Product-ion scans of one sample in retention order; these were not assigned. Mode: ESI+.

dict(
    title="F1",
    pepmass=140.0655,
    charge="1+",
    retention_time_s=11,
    peak_list=[(80.993,10),(83.937,3),(84.957,10),(96.078,58),(97.079,6),(112.877,2),(112.968,5),(140.067,100)]
)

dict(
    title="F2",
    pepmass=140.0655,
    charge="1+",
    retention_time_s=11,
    peak_list=[(52.998,26),(55.934,11),(58.062,9),(69.999,28),(71.006,10),(72.937,13),(81.051,66),(82.059,47),(83.927,7),(95.060,6),(95.938,10),(96.078,100),(98.004,22),(102.052,5),(113.959,13),(115.056,16),(140.064,13)]
)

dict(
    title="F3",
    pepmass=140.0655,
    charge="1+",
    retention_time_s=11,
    peak_list=[(55.943,42),(55.983,64),(56.964,50),(58.064,100),(60.986,24),(82.062,52),(98.897,23)]
)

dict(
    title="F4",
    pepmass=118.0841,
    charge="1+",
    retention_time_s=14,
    peak_list=[(58.065,4),(59.072,27),(89.945,2),(90.903,4),(91.051,2),(92.897,2),(94.035,3),(118.086,100)]
)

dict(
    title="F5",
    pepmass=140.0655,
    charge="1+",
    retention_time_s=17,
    peak_list=[(51.939,9),(53.000,5),(54.003,4),(80.995,2),(96.078,76),(97.968,4),(113.960,4),(117.923,7),(140.068,100)]
)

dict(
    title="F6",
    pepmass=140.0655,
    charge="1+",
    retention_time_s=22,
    peak_list=[(55.936,45),(57.934,75),(71.929,88),(85.081,69),(86.013,45),(99.011,12),(99.973,36),(122.937,100)]
)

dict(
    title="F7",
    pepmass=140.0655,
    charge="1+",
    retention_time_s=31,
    peak_list=[(57.935,5),(80.995,5),(81.057,4),(94.062,3),(96.078,42),(96.918,4),(97.079,3),(100.999,2),(112.965,4),(113.962,3),(115.052,2),(116.047,4),(122.952,4),(140.067,100)]
)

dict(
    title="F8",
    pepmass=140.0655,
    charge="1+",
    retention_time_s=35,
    peak_list=[(54.946,2),(56.963,3),(74.096,3),(75.105,2),(82.062,6),(83.930,4),(95.975,2),(96.078,55),(97.968,6),(100.929,3),(113.960,5),(114.087,2),(140.067,100)]
)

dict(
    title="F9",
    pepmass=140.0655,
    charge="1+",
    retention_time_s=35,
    peak_list=[(51.938,9),(52.998,21),(55.932,46),(56.940,25),(71.954,6),(72.936,31),(80.995,6),(85.965,36),(94.027,12),(95.059,5),(96.077,100),(97.966,25),(101.019,10),(113.963,15),(115.057,7),(122.060,39),(127.069,19),(140.065,15)]
)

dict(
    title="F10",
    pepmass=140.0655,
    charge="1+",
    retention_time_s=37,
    peak_list=[(55.934,9),(69.067,9),(80.995,6),(81.055,7),(82.060,4),(86.975,6),(96.079,43),(97.920,5),(97.968,3),(98.060,6),(111.042,11),(112.921,3),(113.963,3),(114.945,4),(121.953,3),(126.020,3),(131.977,3),(140.068,100)]
)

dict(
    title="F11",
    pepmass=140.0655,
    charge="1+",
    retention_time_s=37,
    peak_list=[(52.999,100),(53.943,9),(55.934,28),(56.942,56),(70.067,75),(70.942,17),(72.940,8),(81.054,13),(84.083,33),(86.094,31),(96.080,89),(96.913,24),(97.074,60),(113.038,36),(114.917,15),(115.003,5),(140.065,9)]
)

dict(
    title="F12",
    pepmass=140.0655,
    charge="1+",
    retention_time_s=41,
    peak_list=[(52.999,9),(56.965,5),(72.940,1),(74.095,1),(80.994,1),(81.054,5),(82.062,1),(83.927,3),(96.077,23),(97.026,2),(140.067,100)]
)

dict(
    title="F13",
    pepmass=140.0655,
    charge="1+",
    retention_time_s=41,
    peak_list=[(53.000,23),(55.933,22),(56.942,5),(57.935,5),(69.068,15),(71.046,5),(81.060,16),(83.928,21),(96.077,100),(96.926,3),(96.936,6),(140.068,15)]
)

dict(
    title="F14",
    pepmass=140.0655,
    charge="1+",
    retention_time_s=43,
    peak_list=[(51.939,20),(53.001,29),(56.940,5),(57.045,3),(70.981,11),(71.957,4),(72.936,8),(81.052,15),(83.935,8),(84.934,13),(96.078,100),(114.102,7),(115.052,13),(122.944,17),(140.066,19)]
)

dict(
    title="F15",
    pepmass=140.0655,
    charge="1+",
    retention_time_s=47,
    peak_list=[(55.937,14),(57.933,74),(58.063,53),(68.049,79),(71.952,4),(72.938,100),(98.083,27),(115.054,60),(115.083,9)]
)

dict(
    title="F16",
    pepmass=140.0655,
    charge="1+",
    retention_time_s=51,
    peak_list=[(52.998,14),(56.966,12),(57.934,42),(81.054,98),(84.928,17),(92.050,48),(96.080,100),(114.088,15),(140.068,58)]
)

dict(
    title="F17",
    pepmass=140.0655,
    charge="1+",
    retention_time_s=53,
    peak_list=[(53.000,10),(80.992,5),(96.078,77),(117.070,6),(124.118,3),(140.068,100)]
)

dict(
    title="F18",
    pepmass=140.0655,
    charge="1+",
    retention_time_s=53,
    peak_list=[(53.001,31),(70.956,19),(72.080,9),(80.996,7),(85.078,14),(96.080,100),(97.081,17),(97.967,8),(98.063,19),(113.867,5),(116.114,6),(128.061,9),(140.067,20)]
)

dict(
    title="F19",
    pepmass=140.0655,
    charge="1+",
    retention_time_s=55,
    peak_list=[(53.001,4),(81.055,7),(83.933,2),(84.043,3),(96.079,32),(98.083,3),(98.097,1),(99.043,2),(113.030,2),(140.067,100)]
)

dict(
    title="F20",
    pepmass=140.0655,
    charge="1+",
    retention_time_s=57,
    peak_list=[(53.000,10),(80.995,3),(96.078,71),(96.923,2),(97.084,2),(140.068,100)]
)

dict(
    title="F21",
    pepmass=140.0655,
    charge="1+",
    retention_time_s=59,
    peak_list=[(52.999,45),(81.054,24),(85.945,17),(94.051,15),(96.078,100),(96.923,11),(98.921,3),(100.032,6),(124.105,24),(140.067,37)]
)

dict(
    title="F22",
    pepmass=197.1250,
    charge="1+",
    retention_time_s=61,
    peak_list=[(56.044,19),(67.049,4),(69.057,18),(70.065,100),(71.012,4),(72.082,12),(91.052,11),(96.944,9),(105.071,3),(126.054,9),(137.066,7),(150.090,7),(153.052,7),(154.070,4),(170.058,13),(184.075,12)]
)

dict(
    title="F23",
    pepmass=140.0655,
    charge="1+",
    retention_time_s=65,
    peak_list=[(52.999,12),(70.954,3),(81.053,7),(96.077,49),(96.923,5),(96.960,2),(97.084,2),(113.959,3),(115.039,2),(125.084,2),(140.067,100)]
)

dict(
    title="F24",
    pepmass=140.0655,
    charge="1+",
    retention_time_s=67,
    peak_list=[(53.000,45),(71.007,42),(72.938,12),(80.995,18),(81.057,83),(82.062,13),(84.961,46),(96.080,100),(97.079,51),(97.947,10),(115.055,20),(116.062,16)]
)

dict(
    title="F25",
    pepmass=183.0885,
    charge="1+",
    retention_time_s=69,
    peak_list=[(65.038,3),(89.039,8),(115.053,100),(116.057,22),(127.051,6),(128.061,7),(139.050,6),(140.047,7),(141.055,7),(142.064,5),(154.061,5),(155.065,4),(156.085,4),(167.070,6),(168.065,17),(181.073,5)]
)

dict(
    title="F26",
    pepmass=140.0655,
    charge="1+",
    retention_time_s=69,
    peak_list=[(52.999,7),(57.934,6),(59.070,13),(70.958,8),(81.053,35),(83.011,21),(96.077,100),(97.077,5),(98.945,13),(114.029,17),(115.055,9),(116.046,23),(116.077,14),(140.069,4)]
)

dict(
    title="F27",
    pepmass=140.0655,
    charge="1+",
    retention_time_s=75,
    peak_list=[(81.057,14),(84.080,15),(96.078,100),(100.894,5),(112.073,11),(140.066,27)]
)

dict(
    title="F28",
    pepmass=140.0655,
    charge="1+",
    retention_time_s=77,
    peak_list=[(52.998,89),(67.055,18),(74.094,14),(81.054,100),(94.051,18),(96.079,81),(96.922,25),(124.035,18),(124.082,11),(124.890,28),(140.069,47)]
)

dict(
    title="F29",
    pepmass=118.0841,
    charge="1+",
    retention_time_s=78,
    peak_list=[(58.065,10),(59.073,25),(62.927,1),(64.933,2),(89.929,3),(90.047,3),(90.901,2),(90.974,2),(91.056,8),(92.020,1),(92.049,4),(94.038,5),(103.052,5),(118.086,100)]
)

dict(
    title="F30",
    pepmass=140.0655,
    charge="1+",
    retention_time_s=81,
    peak_list=[(53.000,9),(56.940,2),(70.955,2),(80.995,5),(84.079,3),(85.928,3),(86.976,6),(96.079,57),(97.080,10),(124.074,5),(126.026,9),(140.068,100)]
)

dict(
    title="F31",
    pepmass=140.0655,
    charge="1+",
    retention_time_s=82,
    peak_list=[(53.036,6),(67.935,7),(81.054,31),(81.071,7),(94.064,5),(96.078,100),(96.930,12),(98.917,3),(140.067,50)]
)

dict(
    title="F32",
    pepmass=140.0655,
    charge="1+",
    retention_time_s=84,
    peak_list=[(53.001,4),(72.045,3),(95.061,7),(96.078,53),(106.065,2),(122.006,3),(140.068,100)]
)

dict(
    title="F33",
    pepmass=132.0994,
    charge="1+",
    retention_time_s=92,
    peak_list=[(55.016,4),(58.063,9),(59.074,5),(73.028,7),(104.003,4),(107.049,12),(109.055,2),(132.101,100)]
)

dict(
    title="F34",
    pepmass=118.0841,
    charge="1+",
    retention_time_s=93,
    peak_list=[(58.066,6),(58.967,2),(59.073,23),(62.928,6),(62.980,2),(65.038,6),(69.042,2),(78.027,2),(90.899,2),(90.978,2),(91.055,2),(91.927,3),(92.048,6),(100.957,2),(102.951,3),(102.979,4),(105.969,2),(118.086,100)]
)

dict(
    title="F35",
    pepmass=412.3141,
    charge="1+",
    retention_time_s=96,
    peak_list=[(88.991,40),(178.033,100),(241.068,48),(262.875,74)]
)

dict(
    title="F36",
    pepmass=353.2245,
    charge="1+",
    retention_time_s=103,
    peak_list=[(307.185,4),(317.195,4),(319.227,1),(353.227,100)]
)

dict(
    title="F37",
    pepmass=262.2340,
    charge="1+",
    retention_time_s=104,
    peak_list=[(56.048,12),(58.066,4),(59.071,4),(74.061,4),(120.090,5),(122.083,6),(214.213,12),(244.223,4),(262.238,100)]
)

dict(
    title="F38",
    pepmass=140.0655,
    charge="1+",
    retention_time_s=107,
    peak_list=[(53.000,7),(59.074,2),(63.025,2),(81.055,4),(86.971,7),(96.026,2),(96.080,64),(97.080,2),(97.100,3),(112.084,3),(125.093,2),(127.023,8),(140.068,100)]
)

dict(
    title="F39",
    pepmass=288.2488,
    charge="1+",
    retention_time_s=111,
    peak_list=[(69.031,3),(71.084,4),(80.945,2),(87.046,11),(87.914,1),(107.047,3),(131.088,1),(155.104,2),(160.042,2),(163.112,2),(169.823,2),(202.211,2),(220.935,2),(228.231,4),(229.226,1),(271.108,1),(273.190,2),(288.252,100)]
)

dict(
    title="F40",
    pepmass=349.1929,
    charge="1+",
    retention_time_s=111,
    peak_list=[(81.992,1),(147.075,3),(157.085,2),(200.205,3),(220.090,1),(225.108,5),(226.095,1),(259.128,2),(305.158,2),(309.206,1),(320.087,1),(324.227,2),(335.221,3),(349.196,100)]
)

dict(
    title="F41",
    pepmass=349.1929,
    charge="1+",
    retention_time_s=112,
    peak_list=[(84.082,8),(96.020,6),(105.031,5),(122.002,5),(145.101,10),(222.124,10),(225.107,75),(226.105,6),(237.122,7),(237.142,11),(308.168,6),(333.192,9),(333.274,12),(334.141,6),(334.185,10),(335.215,28),(336.113,5),(349.193,100)]
)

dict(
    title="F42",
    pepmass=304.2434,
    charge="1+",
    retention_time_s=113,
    peak_list=[(87.043,39),(97.103,5),(156.081,10),(235.136,8),(287.241,2),(289.178,6),(304.243,100)]
)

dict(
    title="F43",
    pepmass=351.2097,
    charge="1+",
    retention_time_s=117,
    peak_list=[(225.107,12),(237.106,2),(330.893,4),(337.179,2),(349.692,1),(351.213,100)]
)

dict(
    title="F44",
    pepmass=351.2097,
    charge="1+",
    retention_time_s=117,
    peak_list=[(149.095,10),(152.074,13),(193.119,10),(196.100,25),(219.083,8),(225.106,98),(225.179,3),(225.808,6),(226.110,35),(227.083,21),(276.135,8),(335.215,36),(351.211,100)]
)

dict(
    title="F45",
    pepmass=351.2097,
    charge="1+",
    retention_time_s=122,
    peak_list=[(101.099,3),(243.176,7),(333.190,2),(351.212,100)]
)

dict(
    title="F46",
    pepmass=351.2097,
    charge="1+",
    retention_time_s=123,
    peak_list=[(117.999,3),(145.021,6),(195.097,19),(217.081,2),(225.111,7),(226.108,3),(231.248,2),(335.154,9),(351.209,100)]
)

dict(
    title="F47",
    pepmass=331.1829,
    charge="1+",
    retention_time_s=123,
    peak_list=[(79.055,1),(151.092,2),(177.053,2),(183.171,1),(261.143,1),(289.902,1),(315.193,1),(315.211,1),(331.187,100)]
)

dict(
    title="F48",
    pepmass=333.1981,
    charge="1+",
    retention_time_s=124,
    peak_list=[(261.144,100),(293.174,17),(317.227,16)]
)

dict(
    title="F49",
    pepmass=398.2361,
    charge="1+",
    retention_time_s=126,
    peak_list=[(121.103,34),(311.375,21),(384.211,100)]
)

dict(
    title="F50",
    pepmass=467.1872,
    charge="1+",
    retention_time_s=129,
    peak_list=[(105.030,10),(177.113,3),(196.122,4),(215.204,3),(242.188,7),(267.144,5),(329.080,3),(377.209,3),(399.991,3),(458.312,8),(458.807,6),(467.190,100)]
)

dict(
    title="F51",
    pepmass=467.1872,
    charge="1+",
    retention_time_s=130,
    peak_list=[(72.092,75),(79.057,28),(86.097,34),(95.084,100),(100.967,17),(105.031,21),(159.079,65),(199.130,11),(224.106,14),(252.133,46),(259.115,18),(325.148,11),(326.072,34),(326.227,13),(349.111,18),(349.261,9),(366.150,22)]
)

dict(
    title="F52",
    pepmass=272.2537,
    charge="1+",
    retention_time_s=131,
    peak_list=[(79.052,5),(83.081,11),(100.075,25),(101.064,3),(123.039,3),(123.116,2),(135.080,7),(139.970,3),(161.129,7),(199.115,2),(203.080,3),(212.195,5),(226.267,4),(245.183,9),(256.276,2),(257.190,17),(272.258,100)]
)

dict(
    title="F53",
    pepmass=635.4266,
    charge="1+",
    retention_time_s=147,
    peak_list=[(342.188,1),(635.435,100)]
)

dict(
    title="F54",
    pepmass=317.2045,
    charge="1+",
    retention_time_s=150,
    peak_list=[(317.163,5),(317.207,100),(317.331,1)]
)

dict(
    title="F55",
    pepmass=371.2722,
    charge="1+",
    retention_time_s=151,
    peak_list=[(70.064,42),(73.045,100),(74.047,5),(88.078,22),(102.090,14),(117.108,35),(250.966,38),(371.272,46)]
)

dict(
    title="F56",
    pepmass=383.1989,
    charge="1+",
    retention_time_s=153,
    peak_list=[(86.047,45),(327.151,100),(381.300,30)]
)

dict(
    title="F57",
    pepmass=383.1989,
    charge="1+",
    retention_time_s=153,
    peak_list=[(183.122,30),(267.142,29),(281.161,19),(326.320,100),(327.157,77),(344.345,9)]
)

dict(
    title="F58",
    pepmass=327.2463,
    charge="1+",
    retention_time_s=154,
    peak_list=[(177.129,100)]
)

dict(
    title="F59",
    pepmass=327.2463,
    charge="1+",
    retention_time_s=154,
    peak_list=[(58.083,89),(86.075,18),(88.094,52),(106.110,11),(118.103,100),(190.203,62),(218.749,4),(230.264,10),(268.325,40),(269.169,69),(310.324,69),(311.334,48),(325.652,16)]
)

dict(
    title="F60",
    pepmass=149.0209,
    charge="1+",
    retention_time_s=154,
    peak_list=[(65.056,100),(89.080,45),(93.051,35),(95.110,25),(105.091,24),(110.130,19),(121.051,35),(133.032,26)]
)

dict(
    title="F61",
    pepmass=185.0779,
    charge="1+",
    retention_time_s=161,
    peak_list=[(57.068,36),(68.997,43),(87.009,21),(111.009,67),(112.009,29),(113.019,3),(129.018,100),(131.024,7),(132.087,9)]
)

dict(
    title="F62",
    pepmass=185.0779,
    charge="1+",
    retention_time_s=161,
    peak_list=[(57.068,19),(68.997,100),(70.000,10)]
)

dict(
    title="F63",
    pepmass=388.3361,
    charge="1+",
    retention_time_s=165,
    peak_list=[(74.094,5),(87.044,30),(289.144,3),(333.284,2),(336.318,2),(336.337,4),(337.325,2),(345.233,4),(351.098,6),(351.307,1),(354.334,7),(372.297,1),(388.342,100)]
)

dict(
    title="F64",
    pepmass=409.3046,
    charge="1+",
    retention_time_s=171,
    peak_list=[(57.068,36),(107.082,32),(125.135,34),(127.150,16),(179.137,9),(195.123,8),(215.137,20),(227.132,17),(251.171,17),(259.203,15),(285.191,17),(286.269,11),(339.225,17),(362.178,11),(376.276,9),(384.327,13),(394.315,8),(409.310,100)]
)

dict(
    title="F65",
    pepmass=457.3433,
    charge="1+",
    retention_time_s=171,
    peak_list=[(122.069,4),(165.970,1),(225.060,1),(241.186,2),(283.165,1),(339.289,3),(360.252,2),(377.337,2),(387.286,3),(412.257,2),(416.107,2),(426.770,4),(440.702,1),(457.349,100)]
)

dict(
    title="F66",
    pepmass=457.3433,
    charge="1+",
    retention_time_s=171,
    peak_list=[(73.025,14),(102.087,11),(106.063,25),(121.099,10),(177.136,12),(196.022,7),(213.150,16),(244.130,8),(251.162,7),(375.210,3),(457.348,100)]
)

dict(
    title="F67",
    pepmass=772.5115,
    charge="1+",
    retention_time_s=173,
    peak_list=[(185.114,3),(232.127,4),(247.206,2),(299.178,2),(305.252,3),(319.216,2),(365.231,3),(383.243,3),(440.124,5),(481.306,2),(495.320,5),(687.447,3),(705.440,5),(705.475,6),(707.440,3),(723.473,10),(724.476,9),(772.519,100)]
)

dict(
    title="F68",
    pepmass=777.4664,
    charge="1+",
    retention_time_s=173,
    peak_list=[(251.125,2),(253.188,4),(287.111,1),(397.116,1),(398.886,1),(536.570,1),(773.419,1),(777.475,100)]
)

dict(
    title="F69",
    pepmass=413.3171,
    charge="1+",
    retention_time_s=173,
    peak_list=[(191.189,3),(297.274,3),(353.283,11),(396.984,5),(413.319,100)]
)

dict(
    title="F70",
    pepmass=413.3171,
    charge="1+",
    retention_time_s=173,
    peak_list=[(73.047,13),(87.045,100),(119.008,19),(141.094,9),(142.949,8),(146.078,8),(160.103,13),(264.132,18),(328.200,10),(343.327,7),(354.339,11),(398.396,5),(413.318,72)]
)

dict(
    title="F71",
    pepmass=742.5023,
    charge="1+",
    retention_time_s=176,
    peak_list=[(101.095,25),(117.095,20),(185.113,36),(209.152,26),(305.214,18),(335.229,45),(336.222,17),(393.251,20),(406.255,18),(465.313,17),(466.315,18),(524.796,20),(657.432,21),(658.454,18),(675.454,65),(676.445,54),(693.445,41),(742.509,100)]
)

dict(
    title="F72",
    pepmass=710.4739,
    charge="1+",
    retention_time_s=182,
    peak_list=[(135.117,15),(141.085,11),(251.167,25),(335.217,21),(429.294,11),(447.306,54),(448.308,26),(461.279,14),(474.329,15),(623.435,15),(625.420,11),(643.431,11),(661.435,53),(662.430,66),(663.452,20),(665.475,11),(694.660,11),(710.483,100)]
)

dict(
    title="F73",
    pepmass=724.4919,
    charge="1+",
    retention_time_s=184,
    peak_list=[(75.040,1),(185.116,1),(191.135,1),(233.151,1),(251.166,1),(335.223,1),(393.260,2),(393.277,1),(421.299,1),(433.288,1),(447.309,4),(455.306,1),(639.415,1),(657.441,3),(658.450,1),(675.448,9),(676.448,4),(724.502,100)]
)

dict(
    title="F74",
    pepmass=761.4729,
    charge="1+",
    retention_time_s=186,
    peak_list=[(761.484,100)]
)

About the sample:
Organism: Antarctic bacteria
Acquired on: Agilent QTOF
This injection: treatment: sodium nitroprusside (SNP)
Title: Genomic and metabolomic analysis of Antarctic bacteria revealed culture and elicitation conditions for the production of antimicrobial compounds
